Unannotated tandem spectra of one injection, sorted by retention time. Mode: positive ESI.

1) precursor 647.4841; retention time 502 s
- Top: 337.1139 / 647.4819
- Mid: 338.1188 / 645.4483
- Low: 337.0451 / 483.3167 / 519.2604 / 645.3475

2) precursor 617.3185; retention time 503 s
- Top: 540.0181 / 617.3175
- High: 315.1037 / 477.9975 / 558.0248
- Mid: 167.0723 / 179.0739 / 259.0408 / 269.1408 / 275.0350 / 289.9472 / 329.9605 / 331.9606 / 351.1516 / 389.1783 / 393.9827 / 413.9842 / 415.9804 / 455.9933 / 476.0034 / 487.1782 / 543.2526 / 561.2563 / 613.9344 / 614.4456
- Low: 177.0322 / 269.9452 / 270.1448 / 331.0918 / 333.1169 / 390.1743 / 395.9763 / 457.9972 / 515.2466 / 615.3663 / 615.4537

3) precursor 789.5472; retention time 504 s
- Top: 789.5480
- Low: 108.0874 / 309.2861 / 310.2901 / 311.2963 / 337.1129 / 365.1429 / 445.2410 / 551.3284 / 552.3314 / 785.5505 / 786.5005 / 787.4582 / 787.5280 / 787.9677

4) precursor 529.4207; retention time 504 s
- Top: 529.4179
- Mid: 177.0593 / 223.0640 / 251.0612
- Low: 149.0661 / 169.0561 / 179.0737 / 195.0639 / 205.0529 / 207.0638 / 233.0536 / 241.0733 / 252.0653 / 269.0711 / 307.1229 / 526.3909 / 527.3651

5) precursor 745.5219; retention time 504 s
- Top: 745.5222
- Low: 309.2843 / 310.2909 / 742.4902 / 743.4378 / 743.5095 / 743.9431

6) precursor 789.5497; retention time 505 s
- Top: 789.5496
- Low: 309.2849 / 310.2921 / 445.2416 / 551.3240 / 787.4509 / 787.5320 / 787.9474

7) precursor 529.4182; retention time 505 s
- Top: 529.4174
- Mid: 223.0679 / 251.0587
- Low: 177.0597 / 179.0734 / 207.0716 / 269.0732 / 297.1469 / 527.3578 / 527.3880

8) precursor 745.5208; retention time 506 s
- Top: 745.5211
- Low: 309.2833 / 310.2882 / 365.1456 / 743.4233 / 743.5179

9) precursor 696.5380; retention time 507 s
- Top: 309.2859
- Mid: 310.2903 / 694.4683
- Low: 89.0620 / 133.0892 / 177.1173 / 311.2934 / 693.5027

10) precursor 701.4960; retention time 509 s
- Top: 701.4957
- Low: 117.0904 / 233.1816 / 365.1492 / 384.3268 / 553.3575 / 699.4069

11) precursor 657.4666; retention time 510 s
- Top: 657.4666
- Low: 337.1170 / 509.3378 / 581.3423 / 611.4163 / 611.9178

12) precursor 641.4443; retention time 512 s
- Top: 641.4458
- Mid: 325.2053
- Low: 117.0923 / 313.2901 / 326.2048 / 337.1108 / 338.1140 / 389.2485 / 417.2817 / 563.3837 / 638.4413 / 638.9543 / 639.3925 / 639.8976

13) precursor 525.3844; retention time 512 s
- Top: 525.3856
- High: 522.6091
- Mid: 523.6097
- Low: 523.3683

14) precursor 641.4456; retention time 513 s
- Top: 641.4463
- Low: 117.0925 / 133.0904 / 157.1024 / 175.1400 / 186.1297 / 233.1811 / 297.2863 / 325.2067 / 326.2132 / 331.2144 / 337.1146 / 338.1120 / 371.2520 / 389.2657 / 447.3141 / 505.3431 / 563.3845 / 564.3892 / 622.4285 / 638.9331 / 639.4141 / 639.8902

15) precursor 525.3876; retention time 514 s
- Top: 522.6069 / 525.3864
- High: 523.6116
- Mid: 523.3709
- Low: 251.0611 / 522.5447

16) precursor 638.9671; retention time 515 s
- Top: 309.2870 / 325.2074 / 337.1112
- High: 117.0928 / 175.1376 / 297.2860 / 331.2156 / 389.2594 / 447.3044 / 505.3504 / 621.4173
- Mid: 157.1055 / 177.1178 / 233.1811 / 326.2101 / 338.1189 / 563.3814 / 622.4440 / 635.4478 / 636.4474 / 637.4039

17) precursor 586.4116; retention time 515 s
- Top: 87.0452 / 583.4093
- High: 108.0869 / 417.2523 / 475.2975 / 558.0369 / 583.3505 / 583.9065
- Mid: 584.3795 / 584.4210

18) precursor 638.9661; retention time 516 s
- Top: 117.0914 / 325.2077
- High: 175.1369 / 309.2807 / 313.2024 / 337.1136 / 389.2590 / 447.2997 / 505.3418 / 563.3865 / 621.4316
- Mid: 157.1051 / 233.1792 / 326.2115 / 331.2202 / 338.1113 / 371.2534 / 448.3038 / 563.3474 / 564.4036 / 622.4312 / 635.4099 / 636.4254 / 637.3812 / 638.9582

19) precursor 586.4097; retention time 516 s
- Top: 87.0460 / 583.4028 / 583.9031 / 584.4108
- High: 157.1257 / 558.0190

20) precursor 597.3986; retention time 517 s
- Top: 597.4002
- Mid: 261.1352 / 574.3928
- Low: 115.0767 / 133.0891 / 285.0346 / 389.2555 / 574.8981 / 595.4056 / 595.8700

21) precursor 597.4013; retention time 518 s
- Top: 597.4035
- Mid: 115.0783 / 261.1332 / 574.3981 / 595.3626

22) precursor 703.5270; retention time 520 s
- Top: 365.1415
- High: 175.1333 / 701.4913
- Mid: 87.0468 / 117.0926 / 133.0877 / 157.1264 / 366.1421 / 700.4681

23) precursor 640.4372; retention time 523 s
- Top: 640.4373
- Mid: 325.2039 / 337.1140
- Low: 115.0776 / 326.2102 / 338.1139 / 505.3464 / 637.3758 / 638.4129

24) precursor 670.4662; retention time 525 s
- Top: 670.4670
- Low: 81.0312 / 115.0768 / 117.0929 / 157.1039 / 175.1357 / 186.1235 / 313.2032 / 325.2066 / 331.2127 / 365.1412 / 366.1501 / 389.2611 / 447.3102 / 448.3045 / 505.3434 / 563.3978 / 564.3917 / 667.4181 / 667.4587 / 667.5271 / 668.4192 / 668.5186

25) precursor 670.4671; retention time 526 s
- Top: 670.4668
- Low: 117.0928 / 157.1062 / 175.1369 / 186.1261 / 325.2112 / 365.1434 / 389.2565 / 447.2993 / 505.3469 / 563.3840 / 621.4313 / 667.4195 / 667.5273 / 668.4058

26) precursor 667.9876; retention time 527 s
- Top: 117.0916 / 175.1361 / 233.1797 / 389.2582 / 447.2978 / 505.3428 / 563.3889 / 621.4286 / 665.4910
- High: 133.0893 / 157.1086 / 157.1257 / 186.1274 / 215.1482 / 255.1628 / 313.2066 / 325.2061 / 331.2142 / 365.1441 / 371.2521 / 448.3051 / 564.3826 / 622.4238 / 664.4659 / 665.4370 / 666.4411

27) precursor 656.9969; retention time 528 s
- Top: 117.0932 / 175.1378 / 389.2574 / 447.2993 / 505.3464
- High: 186.1269 / 233.1796 / 313.2082 / 331.2186 / 371.2507 / 563.3885 / 621.4310
- Mid: 87.0460 / 99.0805 / 108.0874 / 115.0758 / 137.1121 / 157.1121 / 255.1641 / 273.1747 / 291.2223 / 329.2014 / 332.2195 / 367.2766 / 387.2465 / 390.2604 / 429.2895 / 445.2867 / 448.3083 / 503.3276 / 506.3521 / 561.3694 / 564.3909 / 619.4106 / 622.4414 / 655.4485

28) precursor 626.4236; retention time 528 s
- Top: 623.0436
- High: 624.0441 / 626.4207
- Mid: 541.0207
- Low: 479.0027 / 559.0272 / 603.9133 / 622.0404

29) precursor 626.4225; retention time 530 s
- Top: 623.0427
- High: 624.0433 / 626.4223
- Mid: 541.0206
- Low: 479.0006 / 540.0128 / 559.0266 / 622.0402

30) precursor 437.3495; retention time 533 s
- Top: 437.3498
- Low: 119.0891 / 121.1035 / 135.1197 / 149.0973 / 149.1342 / 173.1335 / 213.1299 / 281.1920 / 287.2420 / 419.3376 / 423.3679

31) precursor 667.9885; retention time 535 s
- Top: 115.0770 / 197.0109 / 215.0232 / 325.2049 / 366.1494 / 387.2499 / 664.4835
- High: 117.0937 / 151.0091 / 169.0178 / 175.1358 / 233.0319 / 255.1614 / 271.0910 / 331.2154 / 365.1426 / 371.2378 / 389.2600 / 447.3047 / 664.9167 / 665.4320 / 665.4991

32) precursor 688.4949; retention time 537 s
- Top: 117.0923 / 175.1350 / 389.2583 / 447.3016 / 505.3423
- High: 186.1266 / 233.1777 / 563.3842 / 621.4299 / 679.4675 / 680.4695 / 686.4628
- Mid: 99.0824 / 108.0865 / 115.0776 / 157.1076 / 157.1228 / 158.1282 / 215.1490 / 255.1628 / 313.2106 / 331.2166 / 371.2498 / 390.2616 / 429.2888 / 448.3040 / 487.3290 / 497.2823 / 506.3413 / 561.3629 / 564.3841 / 619.4180 / 622.4351 / 685.4577 / 685.4952 / 686.9590

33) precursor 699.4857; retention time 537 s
- Top: 699.4863
- Low: 99.0816 / 117.0929 / 157.1045 / 175.1373 / 186.1270 / 233.1808 / 331.2138 / 371.2390 / 389.2568 / 447.3024 / 505.3419 / 563.3839 / 621.4326 / 679.4670 / 697.4730 / 697.5187

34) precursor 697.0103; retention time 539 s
- Top: 117.0933 / 175.1357 / 447.2979
- High: 186.1266 / 389.2574 / 459.3277 / 505.3423 / 563.3857 / 621.4321 / 679.4691 / 695.4782
- Mid: 81.0310 / 99.0821 / 115.0780 / 157.1050 / 157.1266 / 215.1487 / 233.1801 / 313.2061 / 331.2108 / 349.2647 / 371.2466 / 429.2890 / 506.3438 / 603.4072 / 622.4312 / 680.4691

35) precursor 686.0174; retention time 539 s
- Top: 117.0925 / 175.1364 / 389.2557 / 447.3011 / 505.3438
- High: 233.1787 / 313.2030 / 331.2157 / 563.3849 / 621.4278 / 679.4661
- Mid: 81.0316 / 99.0813 / 115.0755 / 157.1077 / 157.1236 / 186.1264 / 255.1615 / 291.2217 / 371.2448 / 390.2620 / 429.2845 / 445.2882 / 448.3019 / 487.3301 / 503.3243 / 506.3448 / 545.3749 / 561.3547 / 564.3877 / 603.4160 / 622.4267 / 661.4562 / 677.4592 / 680.4673 / 683.4414

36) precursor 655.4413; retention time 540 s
- Top: 655.4411
- Mid: 115.0766 / 337.1107 / 338.1156 / 339.1161
- Low: 305.1634 / 311.3000 / 369.2310 / 445.2831 / 621.4195 / 632.4335 / 632.9415 / 638.6223 / 652.4171 / 653.4343 / 653.9410

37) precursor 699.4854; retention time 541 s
- Top: 699.4858
- Low: 115.0753 / 117.0930 / 157.1062 / 157.1246 / 175.1353 / 186.1252 / 233.1796 / 313.2023 / 371.2481 / 384.3293 / 389.2589 / 447.2963 / 448.3030 / 505.3434 / 563.3826 / 621.4256 / 679.4678

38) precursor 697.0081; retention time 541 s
- Top: 117.0916 / 157.1047 / 389.2598 / 447.3003 / 505.3359 / 506.3436 / 563.3849 / 621.4243 / 679.4733 / 694.4592
- High: 175.1353 / 186.1279 / 233.1770 / 331.2166 / 384.3275 / 401.3593 / 448.3085 / 503.3275 / 561.3636 / 665.6071 / 680.4730 / 693.4642 / 694.5186 / 695.4738
- Mid: 99.0816 / 282.2793 / 291.2228 / 371.2438 / 445.2878 / 564.3857 / 619.4188

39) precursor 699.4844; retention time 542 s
- Top: 699.4859
- Mid: 384.3322 / 401.3592 / 665.6063
- Low: 115.0764 / 117.0917 / 157.1055 / 175.1374 / 186.1272 / 233.1803 / 313.2061 / 355.3085 / 367.3055 / 385.3362 / 389.2602 / 402.3587 / 447.3017 / 505.3438 / 563.3812 / 621.4277 / 666.6164 / 679.4728

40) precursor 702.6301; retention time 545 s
- Top: 699.4848 / 699.9871
- High: 384.3323 / 700.4895
- Mid: 385.3349 / 401.3588 / 665.6093 / 698.9774 / 700.9874
- Low: 117.0916 / 355.3051 / 365.1433 / 402.3625 / 666.6097

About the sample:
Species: Homo sapiens
Mass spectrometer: maXis
Preparation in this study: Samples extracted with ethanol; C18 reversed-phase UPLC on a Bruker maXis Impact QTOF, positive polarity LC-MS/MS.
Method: C18 RP-UPLC maXis Impact positive mode
Clinical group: healthy late preterm infant
Material: skin swab
Tags: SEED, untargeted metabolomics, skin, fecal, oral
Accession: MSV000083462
